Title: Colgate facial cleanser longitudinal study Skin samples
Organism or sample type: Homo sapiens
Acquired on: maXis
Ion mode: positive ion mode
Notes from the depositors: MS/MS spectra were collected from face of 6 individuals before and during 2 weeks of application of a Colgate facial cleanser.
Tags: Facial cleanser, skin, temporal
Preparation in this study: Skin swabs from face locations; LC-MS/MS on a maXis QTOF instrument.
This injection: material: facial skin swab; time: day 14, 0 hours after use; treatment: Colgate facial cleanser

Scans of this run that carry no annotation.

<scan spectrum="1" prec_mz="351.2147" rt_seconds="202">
<mzs>351.218 349.214 333.205 329.012 293.200 291.170 278.128 276.208 256.173 240.132 211.110 186.127 174.099 156.062 131.049 130.049 116.066 88.036</mzs>
<intensities>100 8 8 10 6 6 8 6 6 6 7 8 7 7 6 7 6 7</intensities>
</scan>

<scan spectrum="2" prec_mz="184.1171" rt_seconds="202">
<mzs>184.118 179.113 166.128 163.119 159.976 154.185 149.088 137.099 121.099 75.028</mzs>
<intensities>100 19 22 7 19 4 11 15 20 21</intensities>
</scan>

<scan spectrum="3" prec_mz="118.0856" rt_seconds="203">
<mzs>118.089 118.053</mzs>
<intensities>100 22</intensities>
</scan>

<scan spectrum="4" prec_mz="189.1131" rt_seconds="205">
<mzs>189.115 175.103 171.095 139.071 125.096 121.061 101.100</mzs>
<intensities>100 11 25 9 13 12 21</intensities>
</scan>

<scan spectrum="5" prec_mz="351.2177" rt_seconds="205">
<mzs>351.214 334.137 333.201 332.194 294.167 293.135 291.166 289.174 237.154 236.093 196.088 195.146 195.092 189.115 168.111 163.102 129.067 86.097</mzs>
<intensities>100 11 14 11 8 15 9 9 8 12 12 8 8 11 8 12 12 8</intensities>
</scan>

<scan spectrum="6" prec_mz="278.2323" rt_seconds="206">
<mzs>278.233 276.200 262.174 261.172 245.176 243.169 233.178 233.002 232.171 212.147 211.076 205.160 175.149 166.107 166.086 149.033 148.080 99.045</mzs>
<intensities>100 8 9 10 7 8 14 8 57 8 10 9 9 11 8 11 8 15</intensities>
</scan>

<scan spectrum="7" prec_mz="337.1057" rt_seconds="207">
<mzs>337.101 335.227 335.180 332.157 315.170 302.116 296.221 292.202 277.130 265.191 247.243 233.036 184.077 176.074 156.072 133.087 121.100 97.065</mzs>
<intensities>100 27 63 21 20 15 17 20 18 17 17 21 15 15 20 23 18 21</intensities>
</scan>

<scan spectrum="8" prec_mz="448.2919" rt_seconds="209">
<mzs>446.281 446.218 430.238 429.249 388.265 332.152 326.108 324.231 309.235 265.106 261.141 253.135 195.100 177.121 156.078 111.047 93.072 86.100</mzs>
<intensities>89 66 68 80 100 66 63 62 62 64 68 73 81 65 84 70 80 67</intensities>
</scan>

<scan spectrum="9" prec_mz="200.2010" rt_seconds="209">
<mzs>200.203 181.085 98.822</mzs>
<intensities>100 11 9</intensities>
</scan>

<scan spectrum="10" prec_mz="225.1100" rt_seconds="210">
<mzs>225.107 207.152 203.027 111.085 99.116</mzs>
<intensities>100 29 5 29 29</intensities>
</scan>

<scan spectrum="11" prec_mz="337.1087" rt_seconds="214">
<mzs>337.111 335.184 322.241 320.196 313.209 296.193 291.147 277.141 276.165 257.247 257.169 253.191 247.236 213.162 170.072 140.056 137.098 86.100</mzs>
<intensities>100 37 15 12 23 12 18 14 15 18 14 19 22 12 18 14 17 16</intensities>
</scan>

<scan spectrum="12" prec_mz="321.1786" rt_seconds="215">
<mzs>321.177 302.145 285.168 285.101 283.209 268.897 263.199 260.200 249.088 243.163 239.095 229.114 190.088 181.123 171.112 148.122 140.055 139.052</mzs>
<intensities>100 8 8 11 12 7 9 11 11 12 12 8 9 10 13 10 18 11</intensities>
</scan>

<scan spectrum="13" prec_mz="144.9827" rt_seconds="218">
<mzs>144.986 121.965 111.112 103.958</mzs>
<intensities>90 100 8 23</intensities>
</scan>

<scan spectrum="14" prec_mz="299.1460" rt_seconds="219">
<mzs>299.142 297.207 281.148 265.250 265.214 265.142 258.254 257.252 239.240 237.187 235.097 191.033 183.061 162.065 141.082 137.135 129.055 82.948</mzs>
<intensities>100 16 12 9 8 8 11 49 11 10 10 10 10 10 15 12 8 14</intensities>
</scan>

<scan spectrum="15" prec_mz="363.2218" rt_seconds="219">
<mzs>363.218 361.203 345.247 319.166 317.201 305.208 299.161 282.153 281.118 281.083 266.090 265.090 241.079 236.999 201.126 195.121 179.071 167.070</mzs>
<intensities>100 42 9 10 11 7 10 14 10 12 13 10 9 9 10 11 9 12</intensities>
</scan>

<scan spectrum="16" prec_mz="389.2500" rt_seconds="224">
<mzs>389.250 387.226 354.266 339.122 337.261 308.093 281.183 279.243 268.166 250.950 236.082 215.130 202.045 185.114 173.141 164.106 121.030 86.097</mzs>
<intensities>100 7 19 7 14 7 8 8 7 8 6 8 8 6 6 8 9 11</intensities>
</scan>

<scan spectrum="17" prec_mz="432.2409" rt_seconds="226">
<mzs>432.239 414.222 378.224 368.234 312.086 311.217 300.145 293.205 270.217 261.161 259.113 258.118 249.151 207.071 177.120 168.060 165.122 111.108</mzs>
<intensities>100 13 20 27 19 24 17 21 13 18 13 14 16 15 17 13 16 14</intensities>
</scan>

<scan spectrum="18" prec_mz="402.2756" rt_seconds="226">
<mzs>402.276 400.287 383.277 368.239 356.274 355.255 343.202 331.196 299.089 295.233 285.067 252.196 243.120 207.107 194.058 176.073 167.072 166.061</mzs>
<intensities>100 6 7 7 6 6 6 10 6 7 6 7 7 9 6 6 12 7</intensities>
</scan>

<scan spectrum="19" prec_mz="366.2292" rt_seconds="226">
<mzs>364.206 349.199 341.909 314.211 308.240 305.205 305.165 290.181 277.106 276.038 236.061 231.021 229.205 190.097 183.116 177.137 175.137 129.097</mzs>
<intensities>77 27 24 35 26 100 38 41 26 38 29 28 42 26 25 27 42 32</intensities>
</scan>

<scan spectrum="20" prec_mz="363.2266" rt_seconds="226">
<mzs>361.207 361.158 356.859 346.207 346.170 329.023 307.190 305.212 303.195 301.162 249.150 215.113 202.061 164.984 163.074 156.111 151.099 101.061</mzs>
<intensities>32 54 30 28 24 30 31 100 66 40 30 37 28 24 26 29 25 43</intensities>
</scan>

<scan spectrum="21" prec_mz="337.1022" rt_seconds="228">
<mzs>337.102 335.181 331.229 319.131 310.179 310.146 305.171 290.176 277.087 276.160 245.197 235.171 207.142 171.139 169.200 159.085 120.083 107.087</mzs>
<intensities>100 36 16 11 11 22 12 15 11 12 13 11 12 13 16 11 23 19</intensities>
</scan>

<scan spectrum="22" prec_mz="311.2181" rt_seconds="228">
<mzs>311.221 309.200 293.205 292.202 289.276 275.200 273.180 257.156 237.112 235.165 211.167 195.100 187.055 180.146 163.101 147.119 123.084 95.086</mzs>
<intensities>27 30 44 24 22 100 21 21 24 23 27 29 23 21 23 28 30 58</intensities>
</scan>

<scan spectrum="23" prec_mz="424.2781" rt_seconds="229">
<mzs>422.272 413.213 323.111 305.221 277.135 275.206 268.096 256.159 211.100 195.124 186.122 152.042 139.063 133.084 115.073 95.086 89.060 86.097</mzs>
<intensities>86 100 68 69 65 64 82 67 76 65 65 89 82 95 78 64 69 91</intensities>
</scan>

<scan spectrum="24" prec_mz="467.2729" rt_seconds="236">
<mzs>465.255 447.254 354.247 338.214 309.207 298.161 259.127 221.139 177.116 166.089 166.064 133.081 130.051 127.075 117.085 113.064 102.066 89.062</mzs>
<intensities>100 34 33 39 39 34 34 59 67 36 32 55 34 35 41 42 40 41</intensities>
</scan>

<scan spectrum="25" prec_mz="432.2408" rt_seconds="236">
<mzs>432.240 414.229 413.111 396.280 395.249 312.223 311.223 301.138 300.120 293.218 283.129 264.933 257.195 186.126 165.148 142.121 139.116 115.075</mzs>
<intensities>51 100 23 29 24 48 75 50 32 81 27 29 30 29 26 24 28 29</intensities>
</scan>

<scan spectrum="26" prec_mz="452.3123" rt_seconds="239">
<mzs>452.311 434.261 406.311 373.238 359.126 358.146 350.196 321.181 311.221 299.093 249.082 230.177 156.080 139.053 124.024 107.092 92.062 88.037</mzs>
<intensities>100 8 11 7 7 7 7 6 7 11 8 6 14 7 7 10 8 8</intensities>
</scan>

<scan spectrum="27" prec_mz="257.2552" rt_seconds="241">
<mzs>257.258 240.127 239.146 239.126 215.196 213.207 212.201 200.965 195.173 189.119 167.145 163.078 138.136 133.059 123.113 121.099</mzs>
<intensities>100 2 2 2 4 7 47 3 2 3 4 8 3 3 3 3</intensities>
</scan>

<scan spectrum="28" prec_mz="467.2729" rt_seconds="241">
<mzs>467.270 465.263 451.168 450.254 449.319 449.259 431.265 326.168 283.146 256.165 251.125 226.125 224.162 211.141 207.136 182.076 139.051 121.037</mzs>
<intensities>100 16 5 9 6 30 7 5 6 5 16 7 6 6 5 5 12 14</intensities>
</scan>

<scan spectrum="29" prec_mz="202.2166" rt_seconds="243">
<mzs>179.177 167.105 79.054</mzs>
<intensities>54 71 100</intensities>
</scan>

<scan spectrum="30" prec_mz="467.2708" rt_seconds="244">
<mzs>467.275 465.308 465.259 449.267 431.251 414.259 355.192 352.156 315.156 279.063 274.150 251.160 251.124 199.072 181.050 173.083 159.114 155.104</mzs>
<intensities>100 4 15 11 5 5 4 4 4 6 5 5 11 4 4 4 4 4</intensities>
</scan>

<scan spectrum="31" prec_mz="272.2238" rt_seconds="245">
<mzs>263.199 261.242 253.788 234.222 234.154 227.217 226.220 212.200 212.138 193.124 180.081 171.075 156.077 155.102</mzs>
<intensities>9 23 15 51 17 45 32 100 55 64 36 44 35 43</intensities>
</scan>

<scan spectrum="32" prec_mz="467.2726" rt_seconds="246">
<mzs>467.272 465.255 464.250 449.269 420.279 356.717 268.188 251.125 221.131 191.149 190.097 175.071 171.096 156.076 142.084 139.049 133.085 121.038</mzs>
<intensities>100 14 6 21 6 8 7 11 5 9 7 5 5 6 5 7 13 5</intensities>
</scan>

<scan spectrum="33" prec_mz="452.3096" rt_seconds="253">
<mzs>452.312 450.243 436.266 435.253 432.246 406.305 405.221 333.167 309.167 289.148 278.103 241.086 209.087 205.124 204.092 203.130 189.111 107.085</mzs>
<intensities>100 8 9 9 8 8 9 13 8 8 8 15 10 8 11 8 10 8</intensities>
</scan>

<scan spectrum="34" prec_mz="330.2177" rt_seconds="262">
<mzs>330.214 294.218 286.182 285.219 284.220 271.228 225.144 219.217 199.118 185.155 182.091 168.079 161.109 156.078 145.100 135.112 127.107 95.057</mzs>
<intensities>100 5 6 6 9 5 6 6 8 6 21 8 8 6 5 5 7 6</intensities>
</scan>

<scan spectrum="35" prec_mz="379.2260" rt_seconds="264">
<mzs>379.222 364.201 361.210 360.252 343.185 308.226 283.194 276.196 243.046 239.156 219.131 203.074 194.120 176.072 167.106 122.049 121.042 109.101</mzs>
<intensities>100 14 37 13 11 16 10 13 16 15 12 16 13 20 14 11 12 30</intensities>
</scan>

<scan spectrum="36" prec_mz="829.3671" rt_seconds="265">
<mzs>557.137 396.082 395.082 378.076 377.072 261.057 256.237 255.232 251.039 244.052 243.050 135.029</mzs>
<intensities>16 6 35 15 100 5 5 16 5 8 55 5</intensities>
</scan>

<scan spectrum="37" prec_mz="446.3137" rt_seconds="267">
<mzs>444.238 411.269 404.951 300.177 284.229 279.032 273.168 269.173 254.173 248.118 231.105 193.158 163.072 160.115 157.081 156.076 111.074 110.068</mzs>
<intensities>10 10 8 8 8 11 8 7 9 7 10 10 8 7 17 100 7 14</intensities>
</scan>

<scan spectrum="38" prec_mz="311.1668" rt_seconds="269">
<mzs>311.171 309.199 309.167 295.222 293.145 281.106 278.241 277.179 253.120 247.179 217.056 194.050 189.104 172.109 166.094 155.105 91.056 85.062</mzs>
<intensities>100 12 7 16 9 14 11 18 7 19 6 12 8 27 14 9 13 17</intensities>
</scan>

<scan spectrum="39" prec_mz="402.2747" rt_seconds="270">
<mzs>402.278 385.270 359.294 358.285 340.282 284.227 270.248 258.219 258.180 256.224 245.236 240.230 227.224 226.214 216.101 164.142 164.122 163.109</mzs>
<intensities>100 14 14 42 21 26 19 17 11 12 12 14 12 49 11 13 11 12</intensities>
</scan>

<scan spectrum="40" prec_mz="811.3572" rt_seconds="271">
<mzs>540.127 539.124 521.115 503.105 387.092 377.070 360.067 359.063 261.064 255.233 253.072 244.052 243.051 233.030 215.020 145.050 127.038 117.017</mzs>
<intensities>21 64 25 23 14 54 15 50 10 14 6 9 100 57 16 11 9 6</intensities>
</scan>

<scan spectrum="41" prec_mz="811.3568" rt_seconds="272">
<mzs>539.128 522.114 521.117 503.105 387.094 377.073 360.060 359.061 261.066 255.235 244.059 243.050 233.032 215.019 200.114 173.049 145.050 127.039</mzs>
<intensities>65 8 33 10 8 59 13 62 12 16 9 100 68 15 8 11 17 16</intensities>
</scan>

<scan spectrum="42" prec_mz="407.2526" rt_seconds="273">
<mzs>407.254 405.236 389.234 373.277 297.188 293.141 282.182 265.144 231.129 210.107 207.103 202.170 184.061 179.071 167.112 156.072 129.060 126.102</mzs>
<intensities>100 23 21 22 22 22 17 17 20 21 17 24 15 18 16 23 15 18</intensities>
</scan>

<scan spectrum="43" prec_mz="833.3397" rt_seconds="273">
<mzs>833.349 807.995 690.330 689.326 569.292 457.287 457.258 422.225 396.078 347.088 329.191 325.113 319.201 260.108 245.062 243.057 237.117 105.069</mzs>
<intensities>100 12 17 20 16 14 12 11 11 15 14 11 11 12 14 14 11 11</intensities>
</scan>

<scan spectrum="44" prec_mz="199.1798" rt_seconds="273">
<mzs>199.181 132.043 125.136 102.091</mzs>
<intensities>16 76 70 100</intensities>
</scan>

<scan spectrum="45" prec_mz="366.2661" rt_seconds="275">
<mzs>364.294 364.217 362.259 348.257 331.160 319.132 313.129 308.270 307.271 272.200 266.185 262.215 261.189 240.234 229.157 205.161 198.107 158.085</mzs>
<intensities>13 19 11 48 14 13 22 27 59 15 11 100 13 46 17 12 10 26</intensities>
</scan>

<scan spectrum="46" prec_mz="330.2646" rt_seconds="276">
<mzs>330.268 327.144 317.195 271.184 269.180 267.266 240.223 238.145 226.186 218.144 187.168 165.111 149.056 147.115 133.112 97.064 85.029</mzs>
<intensities>100 5 7 7 6 8 6 6 7 7 9 6 5 7 6 8 10</intensities>
</scan>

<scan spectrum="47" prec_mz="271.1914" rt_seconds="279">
<mzs>271.193 254.256 253.230 240.231 229.220 225.113 212.213 211.208 193.119 183.179 174.133 156.150 155.145 144.113 137.134 137.023 96.085 95.086</mzs>
<intensities>100 9 8 25 13 8 11 11 9 11 8 20 59 11 71 8 9 46</intensities>
</scan>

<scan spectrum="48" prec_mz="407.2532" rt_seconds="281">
<mzs>407.256 405.250 405.217 405.174 405.142 390.294 389.241 387.231 327.193 231.137 195.066 174.139 156.073 149.096 139.050 119.084 112.082 99.119</mzs>
<intensities>100 11 7 4 7 3 3 6 3 4 3 4 3 3 23 4 3 3</intensities>
</scan>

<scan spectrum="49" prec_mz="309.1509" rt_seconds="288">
<mzs>309.150 307.189 291.198 275.205 242.045 235.167 225.086 215.102 205.103 195.142 189.091 179.069 162.063 149.095 147.070 129.049 121.099 85.067</mzs>
<intensities>100 21 16 18 16 18 16 17 19 16 18 16 24 17 16 18 20 17</intensities>
</scan>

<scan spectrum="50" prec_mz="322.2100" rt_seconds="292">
<mzs>320.270 263.235 261.183 261.023 251.193 228.180 218.109 183.091 173.140 171.116 140.034 133.104</mzs>
<intensities>49 28 46 11 56 54 39 84 57 45 46 100</intensities>
</scan>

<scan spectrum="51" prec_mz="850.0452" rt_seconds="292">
<mzs>850.048 810.018 808.997 807.996 795.494 675.976 563.970 559.325 543.953 391.967 319.937 316.281 293.191 273.141 211.908 185.086 183.060 177.109</mzs>
<intensities>69 11 26 100 8 15 21 10 15 8 10 27 8 7 9 11 9 7</intensities>
</scan>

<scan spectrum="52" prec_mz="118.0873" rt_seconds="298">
<mzs>118.086 98.672</mzs>
<intensities>100 3</intensities>
</scan>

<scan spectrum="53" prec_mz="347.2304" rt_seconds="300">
<mzs>347.229 345.272 345.207 329.334 305.259 289.103 288.203 287.197 267.204 212.235 176.106 159.113 157.105 149.132 141.121 119.084 107.088 99.044</mzs>
<intensities>100 7 11 8 16 9 20 30 8 6 7 7 7 7 7 10 9 8</intensities>
</scan>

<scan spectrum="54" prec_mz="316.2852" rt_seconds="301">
<mzs>316.286 314.268 299.176 298.278 270.248 263.240 251.258 250.259 248.239 245.231 231.160 181.159 175.118 156.073 149.061 119.088 106.047 97.105</mzs>
<intensities>100 6 5 13 7 5 6 5 5 5 5 6 8 5 5 8 8 5</intensities>
</scan>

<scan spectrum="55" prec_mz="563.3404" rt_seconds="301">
<mzs>563.347 561.339 520.276 519.495 487.260 449.199 419.246 401.677 387.202 347.222 345.205 337.109 329.183 321.205 270.132 243.073 205.131 173.076</mzs>
<intensities>100 81 7 8 7 6 6 6 7 9 7 9 10 6 7 7 6 8</intensities>
</scan>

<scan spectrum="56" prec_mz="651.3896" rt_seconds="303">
<mzs>651.385 649.372 567.243 503.276 418.261 336.204 334.295 334.171 333.204 323.183 319.203 274.143 266.170 259.093 187.147 147.110 139.106 131.069</mzs>
<intensities>100 14 5 7 4 5 5 4 11 15 4 4 5 4 4 6 4 5</intensities>
</scan>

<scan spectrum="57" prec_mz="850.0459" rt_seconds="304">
<mzs>850.052 808.993 808.005 675.995 563.943 543.967 439.244 388.988 383.164 359.954 319.941 312.158 258.066 232.923 186.126 186.076 175.985 125.057</mzs>
<intensities>45 11 100 7 6 8 6 5 5 5 6 6 6 6 5 5 6 5</intensities>
</scan>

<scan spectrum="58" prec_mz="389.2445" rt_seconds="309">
<mzs>389.240 387.243 385.269 371.233 327.231 314.224 312.248 280.226 279.225 268.270 247.173 209.126 175.074 163.069 139.045 123.044 121.039 106.047</mzs>
<intensities>100 56 12 39 16 13 17 13 12 17 13 13 22 14 17 13 22 13</intensities>
</scan>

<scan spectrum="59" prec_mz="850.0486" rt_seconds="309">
<mzs>850.048 809.012 808.975 807.997 695.992 676.988 655.964 543.972 523.954 495.283 491.294 371.203 319.930 299.937 299.020 236.959 187.149 151.079</mzs>
<intensities>69 19 17 100 8 9 9 7 7 10 7 8 16 9 7 9 8 7</intensities>
</scan>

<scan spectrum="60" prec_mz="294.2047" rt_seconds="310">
<mzs>294.203 292.268 292.188 282.293 278.050 277.219 276.263 275.183 274.262 263.219 239.130 237.167 235.179 221.102 182.078 153.132 139.069 112.989</mzs>
<intensities>100 9 9 5 15 26 14 12 11 15 9 6 12 6 9 9 12 11</intensities>
</scan>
